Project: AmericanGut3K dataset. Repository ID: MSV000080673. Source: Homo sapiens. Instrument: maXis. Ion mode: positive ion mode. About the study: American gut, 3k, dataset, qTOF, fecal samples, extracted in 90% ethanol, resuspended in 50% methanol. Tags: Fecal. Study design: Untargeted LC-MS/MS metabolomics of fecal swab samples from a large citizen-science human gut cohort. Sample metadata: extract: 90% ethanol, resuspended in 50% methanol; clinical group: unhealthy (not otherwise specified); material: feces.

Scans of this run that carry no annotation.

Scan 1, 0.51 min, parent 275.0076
124.1099 ... 6 / 138.9739 ... 17 / 156.9814 ... 100 / 174.9915 ... 69 / 175.9962 ... 14 / 193.0028 ... 88 / 211.0114 ... 19 / 213.0976 ... 7 / 257.0010 ... 6 / 275.0074 ... 63

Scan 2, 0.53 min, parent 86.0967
84.9610 ... 5 / 86.0609 ... 5 / 86.0959 ... 100

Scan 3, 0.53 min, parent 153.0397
87.0439 ... 3 / 108.0476 ... 2 / 110.0373 ... 20 / 136.0156 ... 15 / 153.0405 ... 100

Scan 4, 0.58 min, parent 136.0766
91.0543 ... 9 / 94.0384 ... 3 / 107.0737 ... 2 / 119.0482 ... 10 / 136.0757 ... 100

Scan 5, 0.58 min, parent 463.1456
136.0795 ... 31 / 141.0687 ... 12 / 183.0874 ... 16 / 226.0559 ... 11 / 235.9994 ... 14 / 285.1168 ... 15 / 295.0386 ... 14 / 346.0575 ... 13 / 363.0466 ... 11 / 463.1402 ... 100

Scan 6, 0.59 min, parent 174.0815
87.0422 ... 32 / 117.0897 ... 23 / 118.0885 ... 100 / 122.0402 ... 26 / 129.1029 ... 90 / 131.1169 ... 15 / 132.0453 ... 14 / 156.9823 ... 93 / 157.0961 ... 17 / 174.0801 ... 77

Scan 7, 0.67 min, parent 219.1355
86.0975 ... 19 / 98.9771 ... 8 / 132.1135 ... 7 / 159.9660 ... 8 / 162.9307 ... 7 / 173.1315 ... 13 / 200.0619 ... 9 / 201.1226 ... 15 / 209.0204 ... 8 / 219.1359 ... 100

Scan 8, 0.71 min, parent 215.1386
95.0731 ... 6 / 98.0583 ... 10 / 102.9715 ... 6 / 118.0587 ... 7 / 137.0730 ... 8 / 167.0089 ... 7 / 186.0316 ... 10 / 192.9475 ... 7 / 205.9717 ... 7 / 215.1367 ... 100

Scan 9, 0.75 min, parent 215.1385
81.0699 ... 10 / 137.0202 ... 8 / 154.1152 ... 7 / 163.0267 ... 8 / 169.0724 ... 11 / 172.0304 ... 12 / 197.0845 ... 8 / 207.0160 ... 10 / 207.1256 ... 13 / 215.1369 ... 100

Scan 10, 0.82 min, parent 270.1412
116.0709 ... 14 / 127.0881 ... 32 / 128.0934 ... 9 / 137.0467 ... 100 / 138.0495 ... 18 / 155.0808 ... 46 / 156.0841 ... 15 / 213.1234 ... 10 / 267.0481 ... 12 / 270.1439 ... 37

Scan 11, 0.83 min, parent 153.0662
108.0483 ... 8 / 114.0169 ... 6 / 129.0470 ... 4 / 129.1082 ... 6 / 134.9363 ... 5 / 135.0308 ... 4 / 136.0376 ... 17 / 153.0675 ... 100

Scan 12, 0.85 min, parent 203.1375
86.0955 ... 100 / 87.0998 ... 9 / 91.0403 ... 8 / 97.0262 ... 8 / 98.0608 ... 11 / 130.0847 ... 9 / 157.0143 ... 20 / 181.9495 ... 8 / 193.0044 ... 11 / 203.1375 ... 42

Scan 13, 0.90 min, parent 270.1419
127.0863 ... 41 / 128.0936 ... 9 / 137.0463 ... 100 / 138.0468 ... 9 / 154.0640 ... 6 / 155.0827 ... 38 / 159.0582 ... 6 / 186.9698 ... 6 / 213.1246 ... 8 / 270.1450 ... 21

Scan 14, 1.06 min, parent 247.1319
84.0455 ... 19 / 86.0959 ... 17 / 118.0843 ... 54 / 124.9674 ... 11 / 130.0517 ... 16 / 132.0668 ... 34 / 184.0970 ... 31 / 225.0721 ... 15 / 230.0978 ... 21 / 247.1306 ... 100

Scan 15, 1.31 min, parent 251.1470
86.0972 ... 8 / 98.0569 ... 8 / 110.0706 ... 9 / 143.1213 ... 8 / 161.9882 ... 8 / 176.0791 ... 11 / 213.0599 ... 8 / 223.1586 ... 13 / 242.1674 ... 11 / 251.1481 ... 100

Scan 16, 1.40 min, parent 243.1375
86.0610 ... 14 / 86.0975 ... 31 / 132.0661 ... 100 / 178.1065 ... 10 / 185.0365 ... 9 / 203.0297 ... 8 / 226.1062 ... 7 / 226.1862 ... 9 / 229.1225 ... 9 / 243.1385 ... 9

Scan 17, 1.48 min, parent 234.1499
86.0970 ... 49 / 132.1010 ... 100 / 138.9476 ... 23 / 187.1398 ... 22 / 188.1564 ... 19 / 207.0568 ... 21 / 215.0881 ... 19 / 215.1397 ... 23 / 222.9734 ... 18 / 234.1488 ... 16

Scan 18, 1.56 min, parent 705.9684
191.9595 ... 12 / 331.9558 ... 14 / 375.9519 ... 10 / 376.3745 ... 12 / 485.1013 ... 12 / 602.0190 ... 39 / 622.0323 ... 22 / 644.0105 ... 100 / 645.0083 ... 13 / 705.9780 ... 31

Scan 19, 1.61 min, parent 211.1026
81.0717 ... 76 / 86.0616 ... 68 / 97.9688 ... 66 / 98.0662 ... 95 / 135.9497 ... 71 / 145.9342 ... 89 / 149.0165 ... 100 / 176.1116 ... 89 / 182.0538 ... 66 / 193.0876 ... 95

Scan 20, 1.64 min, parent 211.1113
84.9616 ... 43 / 86.0985 ... 36 / 107.0597 ... 40 / 114.0592 ... 100 / 145.9247 ... 40 / 152.9225 ... 52 / 178.9932 ... 52 / 181.9525 ... 36 / 195.1209 ... 71 / 203.0247 ... 50

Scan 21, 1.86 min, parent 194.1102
89.0611 ... 18 / 118.8868 ... 12 / 122.0582 ... 22 / 133.0317 ... 20 / 133.0774 ... 29 / 135.0441 ... 100 / 151.0936 ... 22 / 151.9749 ... 15 / 183.0623 ... 23

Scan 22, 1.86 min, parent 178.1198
91.0540 ... 10 / 107.0053 ... 5 / 119.0218 ... 6 / 119.0492 ... 15 / 146.9563 ... 4 / 150.0134 ... 7 / 150.0594 ... 4 / 163.0943 ... 8 / 167.0235 ... 4 / 178.1236 ... 100

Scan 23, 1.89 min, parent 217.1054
98.9732 ... 10 / 131.0487 ... 8 / 138.0563 ... 7 / 142.9986 ... 11 / 148.0575 ... 12 / 161.0136 ... 9 / 176.0988 ... 7 / 191.0195 ... 8 / 195.0228 ... 6 / 217.1055 ... 100

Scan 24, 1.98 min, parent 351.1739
132.0997 ... 15 / 156.0673 ... 17 / 189.1234 ... 35 / 221.1272 ... 37 / 267.1345 ... 87 / 268.1369 ... 10 / 295.1696 ... 11 / 315.1544 ... 100 / 333.1687 ... 25 / 351.1714 ... 12

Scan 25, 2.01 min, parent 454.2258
143.0807 ... 10 / 187.1093 ... 19 / 189.0923 ... 13 / 221.1312 ... 9 / 244.1297 ... 15 / 260.1662 ... 9 / 266.1142 ... 9 / 286.1398 ... 28 / 357.1835 ... 9 / 454.2271 ... 100

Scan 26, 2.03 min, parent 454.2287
187.1060 ... 8 / 189.0878 ... 9 / 244.1323 ... 7 / 266.1101 ... 14 / 268.1344 ... 4 / 286.1367 ... 23 / 287.1462 ... 4 / 357.1794 ... 14 / 379.1584 ... 12 / 454.2293 ... 100

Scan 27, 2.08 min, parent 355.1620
155.0827 ... 6 / 181.0967 ... 7 / 187.1073 ... 100 / 188.1089 ... 8 / 256.1275 ... 9 / 266.1152 ... 41 / 309.1550 ... 15 / 337.1458 ... 8 / 338.1609 ... 9 / 355.1576 ... 34

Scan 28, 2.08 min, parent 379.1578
216.1238 ... 11 / 255.2318 ... 5 / 297.1484 ... 10 / 306.1014 ... 6 / 341.1720 ... 13 / 343.1846 ... 7 / 363.1801 ... 6 / 377.1411 ... 29 / 377.1949 ... 8 / 379.1596 ... 100

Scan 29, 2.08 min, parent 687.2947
171.0797 ... 22 / 189.0861 ... 43 / 190.0928 ... 9 / 191.0910 ... 16 / 228.0979 ... 25 / 246.1078 ... 29 / 416.1784 ... 99 / 417.1772 ... 9 / 499.2197 ... 11 / 687.2943 ... 100

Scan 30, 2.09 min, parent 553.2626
127.0840 ... 12 / 155.0822 ... 15 / 225.0886 ... 6 / 229.0914 ... 6 / 229.1195 ... 14 / 286.1444 ... 7 / 393.1049 ... 6 / 399.1898 ... 12 / 551.2529 ... 7 / 553.2625 ... 100

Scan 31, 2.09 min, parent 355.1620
155.0836 ... 7 / 187.1077 ... 100 / 188.1117 ... 12 / 244.1290 ... 8 / 266.1120 ... 47 / 267.1161 ... 7 / 309.1557 ... 18 / 310.1628 ... 6 / 337.1468 ... 10 / 355.1602 ... 59

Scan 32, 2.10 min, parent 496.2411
132.0662 ... 9 / 155.0799 ... 17 / 171.0755 ... 17 / 229.1199 ... 21 / 268.1276 ... 14 / 269.0746 ... 9 / 286.1391 ... 14 / 399.1970 ... 8 / 460.2068 ... 6 / 496.2409 ... 100

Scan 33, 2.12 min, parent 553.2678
127.0850 ... 26 / 155.0798 ... 26 / 171.0807 ... 8 / 229.1212 ... 21 / 230.1261 ... 14 / 325.1444 ... 14 / 383.1897 ... 9 / 422.1991 ... 9 / 551.2494 ... 9 / 553.2632 ... 100

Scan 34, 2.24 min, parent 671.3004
171.0758 ... 17 / 173.0929 ... 33 / 189.0888 ... 6 / 228.0934 ... 10 / 230.1154 ... 18 / 231.1153 ... 5 / 246.1096 ... 7 / 400.1826 ... 86 / 401.1853 ... 14 / 671.2979 ... 100

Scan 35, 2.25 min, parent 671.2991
143.0808 ... 7 / 155.0822 ... 6 / 171.0739 ... 6 / 173.0921 ... 30 / 228.0992 ... 10 / 230.1137 ... 18 / 400.1826 ... 69 / 401.1888 ... 23 / 471.2212 ... 6 / 671.3010 ... 100

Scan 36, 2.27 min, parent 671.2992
143.0821 ... 7 / 171.0737 ... 4 / 173.0923 ... 25 / 228.0984 ... 7 / 230.1131 ... 23 / 297.1238 ... 5 / 400.1836 ... 72 / 401.1905 ... 13 / 499.2149 ... 11 / 671.2993 ... 100

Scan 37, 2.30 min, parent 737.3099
189.0862 ... 43 / 266.1155 ... 42 / 284.1280 ... 20 / 286.1393 ... 30 / 381.1761 ... 21 / 420.1886 ... 22 / 549.2307 ... 100 / 550.2343 ... 25 / 721.3122 ... 23 / 737.3054 ... 23

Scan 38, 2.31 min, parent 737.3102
266.1132 ... 34 / 284.1268 ... 16 / 335.1686 ... 18 / 381.1778 ... 17 / 392.1949 ... 16 / 420.1881 ... 24 / 549.2318 ... 100 / 550.2363 ... 31 / 721.3207 ... 25 / 737.3062 ... 47

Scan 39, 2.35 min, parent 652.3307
229.1198 ... 46 / 383.1878 ... 12 / 384.1934 ... 22 / 496.2396 ... 56 / 497.2504 ... 13 / 521.2773 ... 12 / 553.2691 ... 12 / 622.0378 ... 10 / 650.3090 ... 17 / 652.3262 ... 100

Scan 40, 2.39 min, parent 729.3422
201.1252 ... 8 / 203.1028 ... 19 / 229.1168 ... 7 / 286.1418 ... 8 / 373.1746 ... 47 / 374.1719 ... 8 / 414.1743 ... 10 / 670.2950 ... 8 / 727.3017 ... 100 / 729.3391 ... 51

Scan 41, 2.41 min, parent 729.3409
203.1025 ... 12 / 286.1440 ... 6 / 373.1724 ... 29 / 374.1716 ... 9 / 414.1721 ... 8 / 444.2103 ... 6 / 559.2490 ... 5 / 670.2822 ... 11 / 727.3027 ... 100 / 729.3415 ... 37

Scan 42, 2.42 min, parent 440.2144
169.0616 ... 14 / 169.1344 ... 16 / 173.0948 ... 19 / 266.1155 ... 33 / 272.1560 ... 13 / 337.1894 ... 100 / 338.1877 ... 16 / 365.1836 ... 77 / 366.1837 ... 13 / 440.2106 ... 47

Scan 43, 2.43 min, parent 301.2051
89.0599 ... 23 / 133.0856 ... 26 / 177.1119 ... 12 / 195.1234 ... 3 / 283.1750 ... 100 / 284.1790 ... 13

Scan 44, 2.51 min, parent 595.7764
155.0806 ... 50 / 164.0826 ... 18 / 229.1204 ... 40 / 244.1356 ... 15 / 286.1379 ... 24 / 414.2450 ... 16 / 508.1636 ... 16 / 592.7906 ... 21 / 593.7900 ... 23 / 595.7830 ... 100

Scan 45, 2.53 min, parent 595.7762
171.0785 ... 31 / 173.0549 ... 18 / 187.1039 ... 23 / 211.1082 ... 21 / 229.1149 ... 67 / 286.1381 ... 39 / 399.1907 ... 22 / 593.3010 ... 31 / 593.7894 ... 58 / 595.7747 ... 100

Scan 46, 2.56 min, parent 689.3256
173.0927 ... 22 / 266.1165 ... 25 / 270.1452 ... 100 / 363.1666 ... 24 / 392.1962 ... 12 / 420.1940 ... 15 / 424.2173 ... 21 / 517.2389 ... 21 / 521.2714 ... 26 / 689.3247 ... 87

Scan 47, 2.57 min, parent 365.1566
116.0700 ... 2 / 120.0822 ... 5 / 150.0798 ... 2 / 176.0582 ... 2 / 176.1076 ... 2 / 250.1171 ... 2 / 251.1524 ... 2 / 305.1602 ... 2 / 363.1638 ... 56 / 365.1571 ... 100

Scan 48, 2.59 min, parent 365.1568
305.1578 ... 11 / 306.1584 ... 6 / 363.1637 ... 100 / 365.1593 ... 38

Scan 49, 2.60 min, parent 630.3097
155.0839 ... 11 / 169.0947 ... 7 / 173.0573 ... 12 / 215.1398 ... 26 / 229.1184 ... 11 / 242.0773 ... 24 / 272.1607 ... 23 / 313.1526 ... 9 / 496.2503 ... 7 / 630.3049 ... 100

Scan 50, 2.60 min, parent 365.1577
305.1559 ... 15 / 306.1578 ... 3 / 363.1623 ... 100 / 365.1608 ... 20

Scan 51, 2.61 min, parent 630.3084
189.0864 ... 18 / 215.1384 ... 68 / 229.1211 ... 17 / 242.0793 ... 17 / 272.1588 ... 33 / 341.1512 ... 17 / 627.2292 ... 19 / 628.2369 ... 12 / 628.3303 ... 12 / 630.3056 ... 100

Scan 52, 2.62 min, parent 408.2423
164.1072 ... 17 / 212.1287 ... 13 / 230.1391 ... 30 / 245.1862 ... 15 / 323.1975 ... 82 / 324.1968 ... 17 / 371.2188 ... 100 / 372.2234 ... 20 / 389.2283 ... 51 / 390.2334 ... 14

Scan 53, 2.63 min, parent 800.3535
258.0867 ... 9 / 377.1786 ... 11 / 415.1801 ... 12 / 459.2931 ... 9 / 514.2296 ... 9 / 613.7671 ... 8 / 632.2997 ... 11 / 703.2982 ... 11 / 777.4178 ... 10 / 800.3521 ... 100

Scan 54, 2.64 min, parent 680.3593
155.0803 ... 18 / 183.1522 ... 19 / 185.0945 ... 39 / 229.1154 ... 27 / 230.1237 ... 15 / 282.1446 ... 23 / 367.2299 ... 17 / 395.2333 ... 26 / 452.2468 ... 28 / 680.3616 ... 100

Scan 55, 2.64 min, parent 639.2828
155.0820 ... 7 / 213.1217 ... 15 / 229.1203 ... 7 / 268.1313 ... 5 / 286.1360 ... 5 / 477.2393 ... 7 / 512.2663 ... 5 / 533.0042 ... 5 / 622.0184 ... 5 / 639.2825 ... 100

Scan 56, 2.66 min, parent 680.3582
155.0794 ... 23 / 185.0909 ... 48 / 229.1172 ... 79 / 282.1456 ... 26 / 395.2348 ... 18 / 399.1867 ... 32 / 452.2473 ... 20 / 496.2765 ... 21 / 670.8203 ... 20 / 680.3610 ... 100

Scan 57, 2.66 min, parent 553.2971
171.0787 ... 30 / 183.1509 ... 34 / 235.0858 ... 12 / 268.1284 ... 24 / 353.2192 ... 11 / 381.2169 ... 13 / 431.2043 ... 10 / 539.2388 ... 10 / 550.2725 ... 13 / 553.2967 ... 100

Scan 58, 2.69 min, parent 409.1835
212.1299 ... 6 / 230.1394 ... 7 / 245.1835 ... 5 / 323.1984 ... 12 / 371.2191 ... 18 / 372.2183 ... 6 / 389.2296 ... 9 / 407.1903 ... 52 / 407.2440 ... 12 / 409.1829 ... 100

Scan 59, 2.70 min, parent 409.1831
164.1111 ... 5 / 210.1106 ... 3 / 230.1346 ... 5 / 323.1990 ... 14 / 371.2220 ... 11 / 372.2113 ... 3 / 389.2340 ... 3 / 407.1904 ... 40 / 407.2377 ... 13 / 409.1830 ... 100

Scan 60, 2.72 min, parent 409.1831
230.1391 ... 4 / 323.1997 ... 6 / 349.1822 ... 15 / 371.2180 ... 7 / 407.1893 ... 100 / 409.1849 ... 43

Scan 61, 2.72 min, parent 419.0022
85.0296 ... 10 / 120.0785 ... 13 / 152.1356 ... 10 / 221.0206 ... 42 / 238.9860 ... 32 / 357.2215 ... 11 / 376.2187 ... 14 / 414.1010 ... 11 / 417.1411 ... 10 / 419.0031 ... 100

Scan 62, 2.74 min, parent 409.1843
349.1854 ... 12 / 407.1892 ... 100 / 409.1848 ... 15

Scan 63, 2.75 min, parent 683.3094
214.1251 ... 5 / 229.1168 ... 5 / 286.1460 ... 7 / 343.1008 ... 4 / 383.2030 ... 4 / 521.2610 ... 10 / 522.2567 ... 5 / 622.0311 ... 6 / 681.3638 ... 4 / 683.3114 ... 100

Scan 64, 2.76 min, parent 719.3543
171.0817 ... 20 / 213.1228 ... 56 / 228.1373 ... 15 / 240.1375 ... 20 / 279.1290 ... 16 / 383.1937 ... 24 / 480.2463 ... 35 / 521.2842 ... 23 / 717.3442 ... 21 / 719.3608 ... 100

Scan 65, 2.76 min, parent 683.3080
155.0813 ... 4 / 229.1163 ... 10 / 286.1377 ... 10 / 342.9774 ... 5 / 449.6996 ... 5 / 496.2019 ... 4 / 510.2160 ... 4 / 521.2603 ... 5 / 681.3511 ... 4 / 683.3109 ... 100

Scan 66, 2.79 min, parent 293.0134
145.0528 ... 9 / 167.1169 ... 8 / 202.1132 ... 9 / 210.9874 ... 8 / 234.0537 ... 11 / 241.9942 ... 8 / 249.1105 ... 10 / 261.0524 ... 8 / 282.1381 ... 10 / 293.0145 ... 100

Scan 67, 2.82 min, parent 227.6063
139.0521 ... 16 / 145.0164 ... 19 / 161.0656 ... 39 / 163.0289 ... 31 / 174.0725 ... 11 / 183.0757 ... 37 / 189.0444 ... 20 / 205.0912 ... 100 / 207.0540 ... 54 / 217.1100 ... 8

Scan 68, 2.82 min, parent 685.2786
89.0602 ... 11 / 133.0869 ... 21 / 156.0093 ... 10 / 177.1091 ... 12 / 271.0327 ... 11 / 415.2528 ... 100 / 416.2579 ... 13 / 497.2422 ... 6 / 683.3067 ... 11 / 683.3846 ... 5

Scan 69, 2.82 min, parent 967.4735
171.0769 ... 27 / 183.1510 ... 16 / 245.1123 ... 16 / 353.2180 ... 14 / 381.2158 ... 18 / 438.2361 ... 19 / 666.3430 ... 17 / 682.3481 ... 44 / 683.3436 ... 17 / 967.4747 ... 100

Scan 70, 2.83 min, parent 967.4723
171.0760 ... 33 / 245.1122 ... 16 / 353.2164 ... 26 / 381.2133 ... 21 / 438.2376 ... 23 / 666.3442 ... 19 / 682.3405 ... 56 / 683.3421 ... 19 / 723.3710 ... 23 / 967.4752 ... 100

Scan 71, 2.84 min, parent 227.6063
161.0643 ... 63 / 163.0263 ... 54 / 163.9422 ... 13 / 183.0791 ... 100 / 189.0464 ... 27 / 192.1064 ... 14 / 203.0609 ... 13 / 205.0913 ... 58 / 207.0552 ... 38 / 216.0595 ... 13

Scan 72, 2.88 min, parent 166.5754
84.9615 ... 100 / 97.0744 ... 32 / 112.0647 ... 25 / 136.0558 ... 23 / 149.0223 ... 35 / 151.1010 ... 31 / 152.9652 ... 26 / 154.0458 ... 31 / 161.0298 ... 23 / 162.0090 ... 25

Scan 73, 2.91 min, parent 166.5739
84.9608 ... 100 / 102.9734 ... 83 / 112.9926 ... 30 / 124.0910 ... 34 / 133.0369 ... 31 / 148.0568 ... 36 / 149.0200 ... 27 / 161.0258 ... 57 / 162.0091 ... 29 / 163.0654 ... 61

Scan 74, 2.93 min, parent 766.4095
133.0831 ... 19 / 155.0721 ... 15 / 221.1382 ... 14 / 305.1572 ... 19 / 306.1643 ... 14 / 587.3270 ... 69 / 588.3281 ... 23 / 609.3023 ... 15 / 763.3825 ... 19 / 766.4048 ... 100

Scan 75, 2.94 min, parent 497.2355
437.2365 ... 12 / 495.2414 ... 100 / 497.2382 ... 48

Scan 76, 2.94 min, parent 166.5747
84.9573 ... 100 / 133.0307 ... 26 / 140.1091 ... 23 / 143.0590 ... 35 / 143.9918 ... 69 / 155.0548 ... 26 / 159.0536 ... 42 / 159.9102 ... 28 / 161.0241 ... 36 / 162.0083 ... 61

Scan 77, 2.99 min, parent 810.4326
89.0586 ... 9 / 127.0369 ... 9 / 133.0869 ... 28 / 155.0714 ... 16 / 177.1134 ... 18 / 286.1411 ... 11 / 305.1556 ... 10 / 631.3580 ... 36 / 632.3641 ... 10 / 810.4321 ... 100

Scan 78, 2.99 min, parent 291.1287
110.0716 ... 12 / 111.0450 ... 20 / 111.0671 ... 11 / 139.0518 ... 13 / 185.9589 ... 17 / 225.0903 ... 19 / 247.0662 ... 15 / 247.1002 ... 32 / 277.1046 ... 11 / 291.1287 ... 100

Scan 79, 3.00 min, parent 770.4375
87.0456 ... 5 / 89.0594 ... 31 / 133.0840 ... 57 / 177.1128 ... 17 / 182.0800 ... 6 / 221.1384 ... 6 / 265.1670 ... 6 / 591.3591 ... 44 / 592.3574 ... 17 / 770.4366 ... 100

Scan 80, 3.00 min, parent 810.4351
83.0502 ... 15 / 177.1121 ... 19 / 225.0800 ... 12 / 456.2134 ... 16 / 525.2828 ... 12 / 631.3489 ... 27 / 632.3499 ... 13 / 806.3521 ... 13 / 808.3482 ... 17 / 810.4313 ... 100

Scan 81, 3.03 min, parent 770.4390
87.0429 ... 12 / 89.0605 ... 21 / 133.0856 ... 26 / 177.1123 ... 11 / 221.1387 ... 8 / 591.3565 ... 41 / 592.3608 ... 18 / 613.3334 ... 15 / 768.4049 ... 9 / 770.4436 ... 100

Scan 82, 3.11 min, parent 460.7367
89.0587 ... 33 / 91.0378 ... 16 / 133.0880 ... 27 / 177.1131 ... 25 / 360.2065 ... 100 / 368.7222 ... 41 / 371.2002 ... 91 / 371.6947 ... 28 / 379.6822 ... 18 / 443.2556 ... 20

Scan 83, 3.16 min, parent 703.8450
171.0784 ... 33 / 173.0931 ... 31 / 286.1383 ... 100 / 399.1893 ... 74 / 400.1873 ... 31 / 456.2090 ... 55 / 571.2695 ... 98 / 572.2678 ... 28 / 701.3958 ... 28 / 703.8445 ... 39

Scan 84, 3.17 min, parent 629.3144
132.0648 ... 3 / 133.0846 ... 7 / 177.1114 ... 3 / 245.1130 ... 7 / 302.1327 ... 5 / 543.2886 ... 4 / 569.3138 ... 10 / 570.3254 ... 6 / 627.3195 ... 100 / 629.3138 ... 76

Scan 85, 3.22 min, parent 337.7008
89.0605 ... 100 / 133.0848 ... 71 / 144.0776 ... 44 / 166.0910 ... 86 / 177.1144 ... 32 / 188.1039 ... 69 / 189.0413 ... 26 / 210.1166 ... 43 / 329.1900 ... 53 / 329.6920 ... 23

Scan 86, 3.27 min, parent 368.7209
87.0457 ... 17 / 89.0602 ... 100 / 133.0873 ... 50 / 166.0895 ... 13 / 177.1116 ... 20 / 219.1223 ... 13 / 241.1319 ... 15 / 263.1491 ... 11 / 303.1446 ... 11 / 360.2076 ... 18

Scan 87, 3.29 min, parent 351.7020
89.0599 ... 92 / 90.0631 ... 14 / 133.0849 ... 72 / 144.0780 ... 52 / 155.0988 ... 9 / 166.0903 ... 100 / 177.1120 ... 45 / 188.1046 ... 48 / 283.1819 ... 10 / 287.1463 ... 8

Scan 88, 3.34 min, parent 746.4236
89.0594 ... 2 / 177.1152 ... 2 / 178.1254 ... 1 / 742.3817 ... 2 / 742.4704 ... 3 / 743.3960 ... 3 / 743.4687 ... 4 / 746.4241 ... 100

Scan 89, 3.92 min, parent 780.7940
89.0595 ... 96 / 131.0696 ... 18 / 133.0855 ... 100 / 177.1111 ... 63 / 221.1407 ... 19 / 283.1754 ... 17 / 327.1984 ... 34 / 371.2243 ... 21 / 415.2631 ... 29 / 459.2871 ... 17

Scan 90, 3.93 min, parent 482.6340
87.0458 ... 28 / 89.0607 ... 96 / 102.0690 ... 38 / 124.0837 ... 42 / 133.0868 ... 100 / 155.0967 ... 23 / 166.0895 ... 33 / 177.1137 ... 60 / 188.1035 ... 36 / 210.1178 ... 23

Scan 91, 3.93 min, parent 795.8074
87.0458 ... 15 / 89.0596 ... 100 / 133.0856 ... 66 / 177.1122 ... 54 / 193.0504 ... 20 / 283.1751 ... 16 / 327.2015 ... 23 / 415.2554 ... 26 / 459.2800 ... 23 / 481.2546 ... 17

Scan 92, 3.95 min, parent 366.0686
129.1002 ... 4 / 172.1351 ... 7 / 179.0146 ... 8 / 180.0130 ... 4 / 181.0092 ... 5 / 258.9947 ... 100 / 259.9973 ... 7 / 260.9906 ... 31 / 277.0080 ... 5 / 366.0670 ... 30

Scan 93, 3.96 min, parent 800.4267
89.0584 ... 36 / 133.0857 ... 50 / 177.1143 ... 28 / 193.0491 ... 84 / 237.0766 ... 62 / 281.1036 ... 14 / 481.2594 ... 13 / 613.3286 ... 17 / 798.4764 ... 13 / 800.4293 ... 100

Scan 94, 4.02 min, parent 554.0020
80.0549 ... 24 / 89.0601 ... 83 / 124.0800 ... 22 / 133.0851 ... 100 / 144.0751 ... 21 / 155.0982 ... 23 / 177.1121 ... 50 / 188.1057 ... 29 / 221.1380 ... 38 / 243.1508 ... 27

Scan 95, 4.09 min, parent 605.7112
89.0594 ... 41 / 102.0681 ... 26 / 133.0867 ... 39 / 177.1124 ... 44 / 180.1028 ... 100 / 199.1253 ... 20 / 221.1412 ... 15 / 265.1643 ... 13 / 301.1544 ... 40 / 303.1705 ... 54

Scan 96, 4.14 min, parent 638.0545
80.0534 ... 19 / 89.0602 ... 100 / 124.0797 ... 25 / 133.0851 ... 96 / 144.0772 ... 19 / 166.0890 ... 26 / 177.1113 ... 81 / 221.1383 ... 35 / 301.1504 ... 29 / 303.1670 ... 21

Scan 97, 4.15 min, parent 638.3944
89.0589 ... 64 / 102.0676 ... 24 / 133.0850 ... 100 / 166.0656 ... 22 / 177.1123 ... 61 / 231.1194 ... 21 / 243.1596 ... 20 / 265.1641 ... 30 / 301.1512 ... 37 / 592.3109 ... 31

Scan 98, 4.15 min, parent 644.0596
89.0592 ... 38 / 133.0867 ... 100 / 166.0906 ... 30 / 177.1147 ... 40 / 221.1436 ... 18 / 298.1691 ... 16 / 301.1664 ... 14 / 309.1871 ... 13 / 640.3177 ... 13 / 642.0707 ... 19

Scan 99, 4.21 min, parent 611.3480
124.0754 ... 10 / 138.0905 ... 5 / 180.1022 ... 100 / 181.1034 ... 13 / 303.1688 ... 46 / 304.1750 ... 10 / 305.1914 ... 23 / 484.2461 ... 12 / 609.3369 ... 15 / 611.3401 ... 16

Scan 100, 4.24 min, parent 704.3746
89.0619 ... 21 / 343.1667 ... 100 / 344.1701 ... 41 / 577.2764 ... 20 / 579.2975 ... 22 / 591.3174 ... 41 / 593.3345 ... 62 / 594.3337 ... 25 / 702.3608 ... 31 / 704.3735 ... 52
